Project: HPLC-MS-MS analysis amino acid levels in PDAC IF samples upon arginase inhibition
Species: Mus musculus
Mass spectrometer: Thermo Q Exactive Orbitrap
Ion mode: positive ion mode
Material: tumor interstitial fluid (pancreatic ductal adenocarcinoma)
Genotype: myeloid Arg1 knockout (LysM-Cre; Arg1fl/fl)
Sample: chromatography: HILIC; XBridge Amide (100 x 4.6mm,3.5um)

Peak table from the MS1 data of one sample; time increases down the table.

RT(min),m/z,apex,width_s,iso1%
5.92,111.0552,7.4e4,33,-
5.92,381.2147,3.4e4,9,-
5.92,229.1989,3.0e4,39,-
5.94,452.3130,1.6e5,10,24
5.94,468.3685,6.8e4,10,29
5.94,221.1696,6.2e4,12,-
5.94,221.0548,4.8e4,12,-
5.94,237.0288,4.0e4,9,-
5.97,444.3678,7.1e5,9,30
5.97,462.2974,3.8e5,9,23
5.97,476.2536,2.7e5,9,22
5.97,271.2742,1.2e5,9,-
5.97,460.2786,1.2e5,9,18
5.97,466.3518,1.2e5,9,29
5.97,366.2628,1.1e5,9,-
5.97,462.3207,9.3e4,12,-
5.97,356.2789,6.1e4,12,-
5.97,304.2305,5.6e4,7,-
5.97,157.1698,5.3e4,10,-
5.97,236.9150,4.2e4,33,-
5.97,148.0967,3.0e4,17,-
5.97,84.0443,2.7e4,27,-
5.99,67.0417,2.1e5,93,-
5.99,279.6466,8.2e4,9,-
5.99,98.0712,4.1e4,134,-
5.99,104.1065,3.7e4,16,-
5.99,348.2738,3.7e4,26,-
5.99,240.0275,3.6e4,20,-
5.99,120.0807,3.5e4,72,-
6.01,442.3522,5.9e5,7,24
6.01,212.1180,4.1e5,10,15
6.01,302.2144,3.7e5,9,18
6.01,302.3048,1.7e5,10,21
6.01,124.0834,1.6e5,10,-
6.01,131.0814,1.2e5,14,-
6.01,436.2812,5.2e4,9,-
6.01,83.0638,4.1e4,14,-
6.01,416.2670,3.9e4,9,-
6.01,394.2885,3.7e4,11,-
6.01,348.3103,3.0e4,17,-
